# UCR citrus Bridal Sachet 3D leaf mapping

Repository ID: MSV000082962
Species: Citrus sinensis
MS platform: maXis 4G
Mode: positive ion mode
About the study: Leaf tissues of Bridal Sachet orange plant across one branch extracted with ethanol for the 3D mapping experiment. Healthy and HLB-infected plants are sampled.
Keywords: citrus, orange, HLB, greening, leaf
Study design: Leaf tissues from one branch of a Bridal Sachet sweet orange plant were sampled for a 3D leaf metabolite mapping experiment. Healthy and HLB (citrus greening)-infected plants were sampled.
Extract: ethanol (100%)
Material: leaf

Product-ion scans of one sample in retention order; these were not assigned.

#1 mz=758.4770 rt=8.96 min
| m/z | rel. int. |
|---|---|
| 758.474 | 999 |
| 685.372 | 63 |
| 419.237 | 50 |
| 420.225 | 49 |
| 288.151 | 44 |
| 315.167 | 37 |
| 121.060 | 35 |
| 289.122 | 35 |
| 710.019 | 35 |
| 425.232 | 34 |
| 155.066 | 33 |
| 172.065 | 30 |
| 742.387 | 30 |
| 262.090 | 29 |
| 508.279 | 29 |
| 537.347 | 29 |
| 699.377 | 29 |
| 754.048 | 29 |

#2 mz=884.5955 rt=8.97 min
| m/z | rel. int. |
|---|---|
| 884.603 | 999 |
| 233.193 | 330 |
| 277.228 | 144 |
| 147.079 | 128 |
| 303.231 | 110 |
| 537.245 | 107 |
| 531.265 | 98 |
| 817.813 | 95 |
| 149.134 | 92 |
| 177.125 | 89 |
| 89.056 | 86 |
| 246.104 | 82 |
| 223.129 | 79 |
| 253.140 | 79 |
| 831.844 | 76 |
| 882.677 | 76 |
| 221.137 | 73 |
| 149.102 | 70 |

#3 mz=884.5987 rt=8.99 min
| m/z | rel. int. |
|---|---|
| 884.602 | 999 |
| 277.213 | 519 |
| 867.562 | 338 |
| 133.079 | 264 |
| 652.192 | 157 |
| 87.036 | 147 |
| 757.495 | 142 |
| 303.222 | 137 |
| 560.099 | 137 |
| 173.114 | 132 |
| 175.087 | 132 |
| 215.031 | 132 |
| 265.164 | 127 |
| 231.191 | 122 |
| 507.433 | 122 |
| 659.453 | 118 |
| 881.521 | 118 |
| 132.056 | 113 |

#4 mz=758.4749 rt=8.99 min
| m/z | rel. int. |
|---|---|
| 758.477 | 999 |
| 331.178 | 65 |
| 754.525 | 53 |
| 755.534 | 47 |
| 271.163 | 46 |
| 754.777 | 41 |
| 737.483 | 38 |
| 755.487 | 38 |
| 188.070 | 33 |
| 702.087 | 31 |
| 179.112 | 27 |
| 498.162 | 27 |
| 134.087 | 26 |
| 186.080 | 26 |
| 460.299 | 26 |
| 531.253 | 26 |
| 234.191 | 25 |
| 419.206 | 25 |

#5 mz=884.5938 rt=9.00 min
| m/z | rel. int. |
|---|---|
| 884.591 | 999 |
| 277.213 | 186 |
| 133.085 | 179 |
| 867.540 | 171 |
| 881.495 | 157 |
| 867.581 | 142 |
| 278.222 | 130 |
| 277.072 | 123 |
| 177.111 | 116 |
| 233.196 | 104 |
| 287.143 | 101 |
| 387.142 | 101 |
| 216.091 | 97 |
| 145.100 | 93 |
| 507.253 | 93 |
| 471.042 | 89 |
| 267.156 | 86 |
| 534.886 | 86 |

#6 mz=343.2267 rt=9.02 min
| m/z | rel. int. |
|---|---|
| 343.227 | 999 |
| 327.206 | 51 |
| 208.000 | 36 |
| 299.885 | 32 |
| 240.113 | 31 |
| 285.137 | 26 |
| 153.970 | 25 |
| 337.944 | 25 |
| 253.220 | 24 |
| 341.263 | 22 |
| 89.055 | 21 |
| 154.056 | 20 |
| 337.930 | 19 |
| 340.098 | 18 |
| 341.007 | 18 |
| 317.240 | 12 |

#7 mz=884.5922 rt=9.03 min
| m/z | rel. int. |
|---|---|
| 884.595 | 999 |
| 233.192 | 146 |
| 89.053 | 128 |
| 477.510 | 105 |
| 441.829 | 102 |
| 163.112 | 78 |
| 423.461 | 78 |
| 233.156 | 76 |
| 132.070 | 71 |
| 147.072 | 63 |
| 552.299 | 63 |
| 445.064 | 60 |
| 574.358 | 60 |
| 655.348 | 60 |
| 865.388 | 60 |
| 186.890 | 58 |
| 591.067 | 58 |
| 684.382 | 58 |

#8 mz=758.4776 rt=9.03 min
| m/z | rel. int. |
|---|---|
| 758.479 | 999 |
| 755.520 | 69 |
| 188.066 | 66 |
| 507.286 | 65 |
| 271.153 | 60 |
| 175.130 | 51 |
| 241.088 | 45 |
| 754.521 | 45 |
| 539.265 | 43 |
| 625.386 | 41 |
| 339.928 | 39 |
| 372.338 | 39 |
| 227.122 | 38 |
| 400.823 | 38 |
| 177.112 | 36 |
| 331.189 | 36 |
| 443.276 | 36 |
| 257.112 | 33 |

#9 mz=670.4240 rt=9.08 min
| m/z | rel. int. |
|---|---|
| 670.425 | 999 |
| 667.468 | 91 |
| 435.226 | 57 |
| 597.338 | 57 |
| 271.149 | 54 |
| 215.092 | 42 |
| 303.141 | 42 |
| 331.189 | 37 |
| 278.225 | 34 |
| 350.195 | 30 |
| 260.121 | 29 |
| 360.046 | 28 |
| 666.473 | 28 |
| 155.064 | 27 |
| 455.108 | 27 |
| 419.221 | 26 |
| 558.308 | 26 |
| 520.704 | 25 |

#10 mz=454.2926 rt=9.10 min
| m/z | rel. int. |
|---|---|
| 451.299 | 999 |
| 89.056 | 504 |
| 277.219 | 469 |
| 389.730 | 408 |
| 133.088 | 339 |
| 226.131 | 295 |
| 386.742 | 278 |
| 367.712 | 269 |
| 387.240 | 261 |
| 194.928 | 235 |
| 155.066 | 217 |
| 224.039 | 217 |
| 233.190 | 217 |
| 381.892 | 217 |
| 434.302 | 217 |
| 445.285 | 217 |
| 407.196 | 200 |
| 243.150 | 191 |

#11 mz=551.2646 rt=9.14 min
| m/z | rel. int. |
|---|---|
| 549.253 | 999 |
| 551.259 | 350 |
| 521.259 | 166 |
| 433.205 | 154 |
| 493.267 | 108 |
| 407.214 | 68 |
| 421.245 | 67 |
| 522.259 | 55 |
| 448.221 | 51 |
| 420.228 | 45 |
| 405.218 | 43 |
| 447.229 | 40 |
| 325.389 | 39 |
| 505.220 | 37 |
| 432.234 | 36 |
| 481.302 | 36 |
| 422.247 | 35 |
| 355.140 | 32 |

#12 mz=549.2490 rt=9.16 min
| m/z | rel. int. |
|---|---|
| 549.250 | 999 |
| 521.256 | 167 |
| 420.228 | 137 |
| 522.259 | 137 |
| 294.917 | 92 |
| 461.198 | 88 |
| 535.514 | 88 |
| 522.227 | 77 |
| 494.259 | 75 |
| 546.334 | 75 |
| 546.898 | 75 |
| 396.700 | 64 |
| 434.241 | 59 |
| 448.194 | 55 |
| 529.496 | 55 |
| 447.198 | 53 |
| 462.235 | 51 |
| 506.213 | 51 |

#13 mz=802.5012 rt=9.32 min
| m/z | rel. int. |
|---|---|
| 802.504 | 999 |
| 798.548 | 148 |
| 171.061 | 77 |
| 375.205 | 66 |
| 199.093 | 60 |
| 232.184 | 60 |
| 726.151 | 56 |
| 786.815 | 55 |
| 246.106 | 50 |
| 474.898 | 50 |
| 543.022 | 50 |
| 782.485 | 48 |
| 275.202 | 45 |
| 782.356 | 45 |
| 184.074 | 42 |
| 257.137 | 42 |
| 479.143 | 42 |
| 303.167 | 40 |

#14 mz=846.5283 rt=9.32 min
| m/z | rel. int. |
|---|---|
| 846.529 | 999 |
| 842.562 | 184 |
| 463.245 | 95 |
| 611.342 | 86 |
| 309.969 | 77 |
| 520.206 | 77 |
| 202.918 | 75 |
| 305.088 | 72 |
| 233.186 | 68 |
| 189.129 | 65 |
| 435.213 | 65 |
| 479.201 | 65 |
| 491.268 | 63 |
| 375.210 | 61 |
| 115.052 | 58 |
| 761.371 | 58 |
| 625.362 | 56 |
| 123.078 | 54 |

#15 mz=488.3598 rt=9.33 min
| m/z | rel. int. |
|---|---|
| 471.335 | 999 |
| 488.366 | 773 |
| 359.206 | 426 |
| 277.221 | 230 |
| 133.085 | 191 |
| 472.339 | 174 |
| 121.067 | 163 |
| 165.093 | 89 |
| 321.245 | 84 |
| 233.192 | 78 |
| 217.175 | 75 |
| 234.195 | 66 |
| 155.067 | 65 |
| 278.227 | 64 |
| 147.085 | 61 |
| 360.211 | 59 |
| 89.054 | 56 |
| 364.182 | 55 |

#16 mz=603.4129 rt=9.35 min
| m/z | rel. int. |
|---|---|
| 277.217 | 999 |
| 603.420 | 966 |
| 133.084 | 594 |
| 89.058 | 561 |
| 321.241 | 385 |
| 223.154 | 248 |
| 426.887 | 215 |
| 447.271 | 215 |
| 87.038 | 209 |
| 253.148 | 189 |
| 491.278 | 189 |
| 282.896 | 176 |
| 334.997 | 170 |
| 119.047 | 163 |
| 601.129 | 163 |
| 226.955 | 157 |
| 178.111 | 150 |
| 327.191 | 150 |

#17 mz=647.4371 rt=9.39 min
| m/z | rel. int. |
|---|---|
| 647.443 | 999 |
| 177.115 | 363 |
| 133.085 | 315 |
| 209.116 | 253 |
| 191.108 | 225 |
| 550.253 | 220 |
| 253.141 | 210 |
| 149.093 | 201 |
| 278.221 | 182 |
| 536.320 | 177 |
| 321.242 | 158 |
| 131.071 | 153 |
| 235.131 | 153 |
| 277.219 | 153 |
| 322.248 | 153 |
| 513.260 | 153 |
| 192.103 | 148 |
| 497.359 | 148 |

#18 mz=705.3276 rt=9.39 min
| m/z | rel. int. |
|---|---|
| 608.262 | 999 |
| 609.264 | 484 |
| 233.191 | 438 |
| 691.467 | 397 |
| 89.055 | 229 |
| 475.206 | 216 |
| 133.083 | 209 |
| 177.111 | 175 |
| 607.250 | 126 |
| 535.242 | 107 |
| 121.060 | 105 |
| 277.214 | 101 |
| 147.074 | 96 |
| 610.271 | 92 |
| 476.220 | 90 |
| 536.240 | 81 |
| 521.237 | 75 |
| 692.461 | 74 |

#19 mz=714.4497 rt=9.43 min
| m/z | rel. int. |
|---|---|
| 714.449 | 999 |
| 89.054 | 77 |
| 287.145 | 73 |
| 133.084 | 71 |
| 710.496 | 63 |
| 435.216 | 57 |
| 463.255 | 55 |
| 177.111 | 44 |
| 699.562 | 44 |
| 507.286 | 40 |
| 711.507 | 37 |
| 113.135 | 35 |
| 347.170 | 35 |
| 215.087 | 33 |
| 699.511 | 33 |
| 700.527 | 30 |
| 688.848 | 30 |
| 128.040 | 27 |

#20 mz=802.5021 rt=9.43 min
| m/z | rel. int. |
|---|---|
| 802.502 | 999 |
| 799.537 | 113 |
| 798.540 | 95 |
| 216.098 | 56 |
| 551.316 | 56 |
| 747.014 | 54 |
| 479.258 | 46 |
| 234.193 | 45 |
| 620.966 | 45 |
| 315.185 | 42 |
| 691.692 | 42 |
| 799.455 | 42 |
| 322.256 | 41 |
| 421.252 | 41 |
| 422.794 | 41 |
| 125.125 | 39 |
| 419.211 | 39 |
| 400.155 | 38 |

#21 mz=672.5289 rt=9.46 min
| m/z | rel. int. |
|---|---|
| 669.419 | 999 |
| 670.423 | 438 |
| 672.526 | 143 |
| 655.507 | 39 |

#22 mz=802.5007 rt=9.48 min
| m/z | rel. int. |
|---|---|
| 802.505 | 999 |
| 798.546 | 151 |
| 781.505 | 76 |
| 287.149 | 72 |
| 463.260 | 66 |
| 233.193 | 61 |
| 246.101 | 44 |
| 470.819 | 37 |
| 515.251 | 37 |
| 131.066 | 35 |
| 175.095 | 35 |
| 109.100 | 34 |
| 288.143 | 34 |
| 359.190 | 34 |
| 215.090 | 32 |
| 403.030 | 32 |
| 568.299 | 32 |
| 681.374 | 32 |

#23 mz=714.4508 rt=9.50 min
| m/z | rel. int. |
|---|---|
| 714.449 | 999 |
| 710.498 | 57 |
| 232.089 | 52 |
| 642.348 | 51 |
| 188.064 | 40 |
| 227.126 | 40 |
| 479.244 | 40 |
| 233.194 | 39 |
| 171.062 | 38 |
| 199.097 | 37 |
| 297.177 | 37 |
| 712.423 | 35 |
| 225.138 | 28 |
| 641.354 | 28 |
| 191.108 | 27 |
| 303.136 | 27 |
| 356.855 | 27 |
| 432.189 | 27 |

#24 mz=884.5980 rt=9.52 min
| m/z | rel. int. |
|---|---|
| 884.589 | 999 |
| 277.214 | 234 |
| 133.084 | 201 |
| 89.057 | 191 |
| 278.235 | 163 |
| 265.029 | 153 |
| 135.119 | 148 |
| 703.218 | 143 |
| 867.585 | 143 |
| 233.199 | 139 |
| 868.580 | 139 |
| 177.110 | 124 |
| 338.019 | 124 |
| 147.078 | 120 |
| 822.587 | 120 |
| 339.290 | 110 |
| 561.536 | 110 |
| 107.084 | 105 |

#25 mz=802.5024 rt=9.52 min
| m/z | rel. int. |
|---|---|
| 802.504 | 999 |
| 798.560 | 88 |
| 551.306 | 66 |
| 799.560 | 47 |
| 243.109 | 45 |
| 152.059 | 41 |
| 277.059 | 40 |
| 435.219 | 40 |
| 463.261 | 40 |
| 596.350 | 39 |
| 199.091 | 38 |
| 737.419 | 37 |
| 438.161 | 35 |
| 613.254 | 34 |
| 764.746 | 34 |
| 480.257 | 33 |
| 477.224 | 32 |
| 227.120 | 30 |

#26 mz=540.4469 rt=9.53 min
| m/z | rel. int. |
|---|---|
| 537.342 | 999 |
| 538.347 | 437 |
| 540.447 | 167 |
| 523.426 | 163 |
| 524.432 | 53 |
| 133.082 | 53 |
| 285.281 | 40 |
| 177.114 | 37 |

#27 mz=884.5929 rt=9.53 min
| m/z | rel. int. |
|---|---|
| 884.595 | 999 |
| 867.570 | 145 |
| 81.055 | 108 |
| 545.415 | 88 |
| 277.210 | 77 |
| 869.620 | 77 |
| 388.057 | 75 |
| 103.030 | 70 |
| 148.080 | 70 |
| 259.207 | 70 |
| 147.107 | 67 |
| 173.095 | 67 |
| 546.449 | 67 |
| 233.066 | 65 |
| 235.201 | 65 |
| 488.750 | 65 |
| 733.370 | 62 |
| 881.564 | 62 |

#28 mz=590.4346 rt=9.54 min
| m/z | rel. int. |
|---|---|
| 590.432 | 999 |
| 588.849 | 247 |
| 128.949 | 183 |
| 283.121 | 143 |
| 522.408 | 131 |
| 311.187 | 119 |
| 435.043 | 115 |
| 588.348 | 111 |
| 269.115 | 107 |
| 89.054 | 99 |
| 133.098 | 92 |
| 251.172 | 88 |
| 310.849 | 88 |
| 352.901 | 88 |
| 251.079 | 84 |
| 312.139 | 84 |
| 398.859 | 84 |
| 458.770 | 84 |

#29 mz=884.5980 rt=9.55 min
| m/z | rel. int. |
|---|---|
| 884.600 | 999 |
| 233.189 | 327 |
| 277.201 | 124 |
| 89.054 | 107 |
| 868.544 | 93 |
| 551.310 | 89 |
| 442.274 | 77 |
| 289.112 | 75 |
| 480.158 | 75 |
| 567.895 | 68 |
| 802.656 | 68 |
| 283.092 | 63 |
| 323.114 | 61 |
| 521.153 | 61 |
| 493.275 | 58 |
| 656.739 | 56 |
| 207.101 | 54 |
| 303.118 | 54 |

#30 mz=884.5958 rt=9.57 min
| m/z | rel. int. |
|---|---|
| 884.593 | 999 |
| 133.081 | 278 |
| 165.091 | 198 |
| 277.214 | 186 |
| 89.057 | 143 |
| 321.240 | 143 |
| 867.576 | 135 |
| 233.190 | 131 |
| 295.059 | 119 |
| 349.238 | 119 |
| 207.137 | 111 |
| 263.147 | 107 |
| 409.232 | 107 |
| 548.945 | 107 |
| 748.724 | 107 |
| 859.156 | 107 |
| 148.075 | 103 |
| 759.309 | 103 |

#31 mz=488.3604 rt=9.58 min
| m/z | rel. int. |
|---|---|
| 471.333 | 999 |
| 488.364 | 747 |
| 359.210 | 423 |
| 472.336 | 337 |
| 89.055 | 108 |
| 133.084 | 102 |
| 277.215 | 102 |
| 234.195 | 68 |
| 360.219 | 47 |
| 122.065 | 45 |
| 165.089 | 43 |
| 177.113 | 34 |
| 233.203 | 34 |
| 113.128 | 31 |

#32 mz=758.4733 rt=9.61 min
| m/z | rel. int. |
|---|---|
| 758.478 | 999 |
| 754.528 | 79 |
| 199.088 | 66 |
| 262.098 | 60 |
| 89.055 | 58 |
| 233.193 | 57 |
| 507.277 | 49 |
| 375.196 | 46 |
| 215.092 | 44 |
| 200.069 | 35 |
| 756.143 | 34 |
| 508.283 | 33 |
| 523.255 | 33 |
| 419.250 | 32 |
| 755.514 | 31 |
| 685.386 | 30 |
| 217.067 | 29 |
| 243.111 | 29 |

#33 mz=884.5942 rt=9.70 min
| m/z | rel. int. |
|---|---|
| 884.605 | 999 |
| 277.214 | 281 |
| 867.575 | 193 |
| 89.058 | 164 |
| 233.185 | 129 |
| 503.995 | 117 |
| 177.108 | 105 |
| 133.086 | 103 |
| 361.238 | 100 |
| 757.468 | 100 |
| 288.161 | 94 |
| 447.265 | 94 |
| 816.932 | 94 |
| 226.952 | 91 |
| 842.398 | 91 |
| 475.293 | 88 |
| 700.805 | 88 |
| 547.306 | 85 |

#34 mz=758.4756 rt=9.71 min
| m/z | rel. int. |
|---|---|
| 758.473 | 999 |
| 391.188 | 48 |
| 685.380 | 43 |
| 755.505 | 43 |
| 435.221 | 40 |
| 523.271 | 34 |
| 155.065 | 32 |
| 177.109 | 32 |
| 171.063 | 28 |
| 246.115 | 28 |
| 700.394 | 26 |
| 737.496 | 26 |
| 148.080 | 26 |
| 754.568 | 26 |
| 90.972 | 24 |
| 217.101 | 24 |
| 751.229 | 24 |
| 271.156 | 23 |

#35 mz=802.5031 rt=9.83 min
| m/z | rel. int. |
|---|---|
| 802.496 | 999 |
| 798.536 | 134 |
| 199.092 | 73 |
| 567.320 | 58 |
| 729.414 | 54 |
| 277.221 | 53 |
| 110.104 | 49 |
| 243.113 | 44 |
| 799.521 | 44 |
| 90.060 | 43 |
| 287.152 | 41 |
| 287.168 | 41 |
| 566.835 | 38 |
| 185.081 | 34 |
| 198.960 | 32 |
| 278.219 | 31 |
| 640.777 | 31 |
| 741.212 | 31 |

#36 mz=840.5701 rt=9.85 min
| m/z | rel. int. |
|---|---|
| 840.570 | 999 |
| 233.190 | 230 |
| 133.083 | 193 |
| 89.057 | 162 |
| 823.549 | 136 |
| 824.542 | 123 |
| 277.199 | 73 |
| 177.111 | 70 |
| 163.114 | 68 |
| 277.224 | 66 |
| 279.211 | 62 |
| 453.312 | 59 |
| 435.215 | 57 |
| 217.016 | 55 |
| 234.174 | 54 |
| 259.146 | 50 |
| 547.125 | 48 |
| 561.727 | 48 |

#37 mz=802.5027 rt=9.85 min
| m/z | rel. int. |
|---|---|
| 802.503 | 999 |
| 798.558 | 146 |
| 799.570 | 80 |
| 233.194 | 65 |
| 315.185 | 58 |
| 729.401 | 56 |
| 391.183 | 52 |
| 373.266 | 50 |
| 199.096 | 49 |
| 463.258 | 49 |
| 796.510 | 45 |
| 173.041 | 42 |
| 179.110 | 42 |
| 567.300 | 42 |
| 800.544 | 42 |
| 112.992 | 41 |
| 419.235 | 41 |
| 666.413 | 41 |

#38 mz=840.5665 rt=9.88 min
| m/z | rel. int. |
|---|---|
| 840.575 | 999 |
| 277.218 | 200 |
| 133.083 | 122 |
| 233.189 | 92 |
| 824.537 | 75 |
| 823.510 | 72 |
| 823.543 | 65 |
| 121.067 | 55 |
| 278.222 | 52 |
| 147.082 | 36 |
| 199.092 | 36 |
| 376.938 | 34 |
| 759.419 | 33 |
| 90.057 | 30 |
| 177.115 | 30 |
| 242.850 | 30 |
| 587.271 | 30 |
| 180.111 | 29 |

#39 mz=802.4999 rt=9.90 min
| m/z | rel. int. |
|---|---|
| 802.498 | 999 |
| 798.553 | 107 |
| 480.257 | 63 |
| 287.143 | 57 |
| 234.189 | 50 |
| 799.562 | 44 |
| 800.219 | 44 |
| 93.070 | 43 |
| 177.106 | 41 |
| 232.094 | 41 |
| 781.510 | 40 |
| 279.158 | 39 |
| 729.390 | 39 |
| 199.102 | 38 |
| 441.073 | 37 |
| 188.063 | 36 |
| 490.828 | 36 |
| 591.321 | 36 |

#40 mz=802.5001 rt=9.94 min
| m/z | rel. int. |
|---|---|
| 802.501 | 999 |
| 798.552 | 203 |
| 133.088 | 122 |
| 375.201 | 118 |
| 271.154 | 96 |
| 799.358 | 69 |
| 435.227 | 53 |
| 393.218 | 49 |
| 799.553 | 44 |
| 128.040 | 42 |
| 234.198 | 42 |
| 479.256 | 39 |
| 567.299 | 39 |
| 281.176 | 38 |
| 277.215 | 33 |
| 497.123 | 33 |
| 173.042 | 31 |
| 523.260 | 31 |

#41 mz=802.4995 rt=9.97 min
| m/z | rel. int. |
|---|---|
| 802.503 | 999 |
| 798.552 | 116 |
| 271.153 | 57 |
| 375.198 | 55 |
| 134.087 | 52 |
| 217.109 | 52 |
| 246.110 | 50 |
| 689.385 | 44 |
| 799.555 | 40 |
| 391.231 | 36 |
| 138.973 | 34 |
| 215.094 | 33 |
| 514.156 | 32 |
| 289.143 | 31 |
| 301.172 | 31 |
| 307.125 | 31 |
| 730.387 | 31 |
| 782.047 | 31 |

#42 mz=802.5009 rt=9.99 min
| m/z | rel. int. |
|---|---|
| 802.505 | 999 |
| 798.558 | 139 |
| 798.536 | 111 |
| 625.398 | 88 |
| 215.090 | 80 |
| 271.166 | 76 |
| 243.124 | 75 |
| 782.540 | 73 |
| 287.147 | 64 |
| 800.544 | 62 |
| 781.490 | 61 |
| 567.298 | 57 |
| 195.046 | 55 |
| 165.090 | 54 |
| 331.155 | 52 |
| 463.243 | 50 |
| 160.119 | 49 |
| 258.147 | 49 |

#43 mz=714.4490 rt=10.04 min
| m/z | rel. int. |
|---|---|
| 714.448 | 999 |
| 711.500 | 72 |
| 375.202 | 43 |
| 641.354 | 42 |
| 710.488 | 38 |
| 199.087 | 36 |
| 89.053 | 33 |
| 171.064 | 33 |
| 216.094 | 30 |
| 480.252 | 29 |
| 693.468 | 29 |
| 243.117 | 28 |
| 711.428 | 26 |
| 712.516 | 25 |
| 347.167 | 24 |
| 712.606 | 24 |
| 259.114 | 21 |
| 640.220 | 20 |

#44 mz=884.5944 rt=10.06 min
| m/z | rel. int. |
|---|---|
| 884.598 | 999 |
| 277.211 | 181 |
| 867.561 | 133 |
| 133.085 | 131 |
| 233.191 | 131 |
| 165.095 | 99 |
| 868.576 | 87 |
| 639.353 | 84 |
| 321.239 | 71 |
| 159.113 | 68 |
| 307.178 | 65 |
| 614.404 | 59 |
| 259.214 | 56 |
| 309.188 | 56 |
| 232.094 | 54 |
| 595.290 | 51 |
| 638.498 | 51 |
| 589.203 | 49 |

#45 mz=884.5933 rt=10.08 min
| m/z | rel. int. |
|---|---|
| 884.597 | 999 |
| 233.194 | 185 |
| 89.055 | 146 |
| 165.091 | 134 |
| 277.216 | 115 |
| 175.095 | 95 |
| 133.084 | 83 |
| 361.767 | 76 |
| 867.577 | 67 |
| 756.397 | 62 |
| 90.060 | 58 |
| 95.080 | 53 |
| 391.201 | 53 |
| 639.332 | 53 |
| 358.167 | 49 |
| 135.076 | 48 |
| 868.566 | 48 |
| 192.111 | 46 |

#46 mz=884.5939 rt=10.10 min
| m/z | rel. int. |
|---|---|
| 884.595 | 999 |
| 233.187 | 157 |
| 277.214 | 142 |
| 87.038 | 81 |
| 89.046 | 81 |
| 147.072 | 70 |
| 211.129 | 66 |
| 241.142 | 64 |
| 148.092 | 62 |
| 121.062 | 60 |
| 89.059 | 57 |
| 177.109 | 57 |
| 800.296 | 57 |
| 182.027 | 55 |
| 867.555 | 55 |
| 132.988 | 53 |
| 209.120 | 53 |
| 131.066 | 51 |

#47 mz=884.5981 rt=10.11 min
| m/z | rel. int. |
|---|---|
| 884.590 | 999 |
| 277.213 | 170 |
| 867.577 | 158 |
| 233.193 | 121 |
| 133.086 | 105 |
| 177.110 | 71 |
| 868.585 | 66 |
| 89.057 | 53 |
| 147.081 | 50 |
| 463.254 | 50 |
| 133.067 | 47 |
| 199.084 | 43 |
| 535.831 | 43 |
| 149.098 | 42 |
| 590.834 | 42 |
| 122.070 | 40 |
| 217.169 | 40 |
| 231.177 | 40 |

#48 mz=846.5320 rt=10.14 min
| m/z | rel. int. |
|---|---|
| 846.530 | 999 |
| 842.569 | 181 |
| 799.974 | 98 |
| 843.589 | 88 |
| 844.553 | 79 |
| 807.991 | 71 |
| 595.338 | 62 |
| 512.358 | 56 |
| 842.633 | 56 |
| 90.972 | 55 |
| 240.999 | 55 |
| 124.068 | 53 |
| 825.555 | 53 |
| 177.123 | 51 |
| 613.477 | 51 |
| 808.048 | 51 |
| 271.151 | 49 |
| 545.036 | 49 |

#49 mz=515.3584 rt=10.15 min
| m/z | rel. int. |
|---|---|
| 515.362 | 999 |
| 133.085 | 700 |
| 403.248 | 573 |
| 89.055 | 553 |
| 177.114 | 397 |
| 404.230 | 352 |
| 321.270 | 274 |
| 509.344 | 258 |
| 233.189 | 201 |
| 277.210 | 201 |
| 165.088 | 168 |
| 513.366 | 164 |
| 303.225 | 151 |
| 412.275 | 147 |
| 383.249 | 139 |
| 367.767 | 131 |
| 432.961 | 131 |
| 253.131 | 127 |

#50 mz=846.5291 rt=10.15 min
| m/z | rel. int. |
|---|---|
| 846.524 | 999 |
| 842.589 | 269 |
| 843.558 | 115 |
| 773.416 | 113 |
| 808.015 | 100 |
| 434.117 | 89 |
| 595.336 | 85 |
| 419.236 | 80 |
| 757.522 | 74 |
| 133.084 | 72 |
| 844.587 | 67 |
| 234.189 | 61 |
| 279.224 | 59 |
| 454.320 | 56 |
| 308.902 | 54 |
| 635.054 | 54 |
| 317.177 | 52 |
| 277.228 | 48 |

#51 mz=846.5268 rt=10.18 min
| m/z | rel. int. |
|---|---|
| 846.525 | 999 |
| 842.576 | 197 |
| 843.568 | 122 |
| 713.441 | 76 |
| 507.283 | 70 |
| 842.527 | 66 |
| 243.122 | 64 |
| 435.216 | 64 |
| 89.060 | 60 |
| 262.083 | 60 |
| 567.329 | 60 |
| 808.002 | 49 |
| 843.893 | 49 |
| 758.917 | 46 |
| 433.276 | 44 |
| 277.069 | 43 |
| 286.057 | 43 |
| 147.131 | 40 |

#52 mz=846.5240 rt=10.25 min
| m/z | rel. int. |
|---|---|
| 846.526 | 999 |
| 842.580 | 362 |
| 843.586 | 121 |
| 257.135 | 102 |
| 419.225 | 84 |
| 317.050 | 61 |
| 842.019 | 60 |
| 297.167 | 58 |
| 245.939 | 55 |
| 775.007 | 53 |
| 366.026 | 51 |
| 116.994 | 50 |
| 307.137 | 50 |
| 507.267 | 46 |
| 774.445 | 46 |
| 278.228 | 44 |
| 713.443 | 43 |
| 832.613 | 43 |

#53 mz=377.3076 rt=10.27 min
| m/z | rel. int. |
|---|---|
| 377.310 | 999 |
| 155.096 | 159 |
| 289.130 | 149 |
| 355.659 | 149 |
| 335.928 | 135 |
| 177.113 | 130 |
| 321.251 | 130 |
| 282.973 | 125 |
| 165.086 | 110 |
| 231.151 | 110 |
| 331.216 | 106 |
| 216.146 | 101 |
| 317.241 | 101 |
| 303.240 | 91 |
| 375.315 | 91 |
| 243.939 | 82 |
| 175.144 | 62 |
| 335.297 | 62 |

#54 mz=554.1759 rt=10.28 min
| m/z | rel. int. |
|---|---|
| 371.102 | 999 |
| 223.064 | 742 |
| 299.062 | 446 |
| 225.041 | 445 |
| 355.070 | 401 |
| 372.104 | 291 |
| 285.009 | 260 |
| 297.085 | 231 |
| 373.098 | 220 |
| 356.072 | 171 |
| 300.061 | 119 |
| 224.064 | 116 |
| 281.052 | 113 |
| 357.066 | 100 |
| 286.014 | 82 |
| 227.039 | 79 |
| 226.046 | 72 |
| 267.003 | 71 |

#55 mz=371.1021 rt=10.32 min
| m/z | rel. int. |
|---|---|
| 355.071 | 999 |
| 285.010 | 510 |
| 299.063 | 251 |
| 356.070 | 230 |
| 91.050 | 187 |
| 268.984 | 162 |
| 283.072 | 145 |
| 283.095 | 136 |
| 345.777 | 132 |
| 213.085 | 123 |
| 229.001 | 115 |
| 135.076 | 111 |
| 150.065 | 106 |
| 301.065 | 102 |
| 358.079 | 102 |
| 283.028 | 94 |
| 151.022 | 85 |
| 258.953 | 81 |

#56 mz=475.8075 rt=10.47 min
| m/z | rel. int. |
|---|---|
| 89.055 | 999 |
| 467.303 | 896 |
| 165.088 | 808 |
| 121.064 | 764 |
| 459.285 | 749 |
| 243.133 | 691 |
| 182.090 | 529 |
| 233.182 | 514 |
| 315.185 | 485 |
| 323.731 | 485 |
| 411.245 | 485 |
| 154.052 | 470 |
| 161.135 | 470 |
| 166.090 | 470 |
| 232.129 | 470 |
| 114.132 | 455 |
| 131.060 | 441 |
| 137.126 | 441 |

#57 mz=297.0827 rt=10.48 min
| m/z | rel. int. |
|---|---|
| 225.043 | 999 |
| 283.030 | 975 |
| 267.000 | 944 |
| 281.055 | 374 |
| 297.081 | 325 |
| 284.029 | 276 |
| 209.012 | 264 |
| 226.946 | 202 |
| 285.029 | 202 |
| 268.014 | 190 |
| 240.244 | 184 |
| 289.318 | 184 |
| 247.023 | 178 |
| 294.980 | 172 |
| 282.051 | 159 |
| 286.001 | 159 |
| 295.298 | 153 |
| 238.963 | 147 |

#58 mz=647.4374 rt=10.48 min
| m/z | rel. int. |
|---|---|
| 647.444 | 999 |
| 277.221 | 497 |
| 233.193 | 404 |
| 89.057 | 336 |
| 133.086 | 298 |
| 221.136 | 242 |
| 278.220 | 196 |
| 644.380 | 187 |
| 177.106 | 153 |
| 239.170 | 136 |
| 252.135 | 128 |
| 510.763 | 128 |
| 645.902 | 128 |
| 208.935 | 123 |
| 533.301 | 123 |
| 157.118 | 115 |
| 234.030 | 115 |
| 259.143 | 115 |

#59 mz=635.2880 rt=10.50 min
| m/z | rel. int. |
|---|---|
| 635.286 | 999 |
| 576.270 | 216 |
| 575.261 | 203 |
| 547.267 | 139 |
| 446.209 | 115 |
| 460.226 | 107 |
| 474.216 | 79 |
| 459.200 | 67 |
| 491.229 | 67 |
| 632.373 | 66 |
| 487.209 | 62 |
| 607.286 | 60 |
| 491.204 | 59 |
| 577.272 | 59 |
| 433.204 | 55 |
| 445.197 | 55 |
| 476.204 | 49 |
| 338.176 | 44 |

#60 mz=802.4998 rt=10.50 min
| m/z | rel. int. |
|---|---|
| 802.502 | 999 |
| 287.148 | 94 |
| 799.555 | 70 |
| 567.310 | 69 |
| 479.245 | 60 |
| 798.552 | 60 |
| 232.092 | 56 |
| 331.174 | 48 |
| 551.309 | 47 |
| 262.094 | 43 |
| 271.148 | 43 |
| 552.306 | 41 |
| 347.174 | 40 |
| 435.228 | 40 |
| 156.043 | 38 |
| 332.178 | 37 |
| 523.278 | 36 |
| 233.188 | 33 |
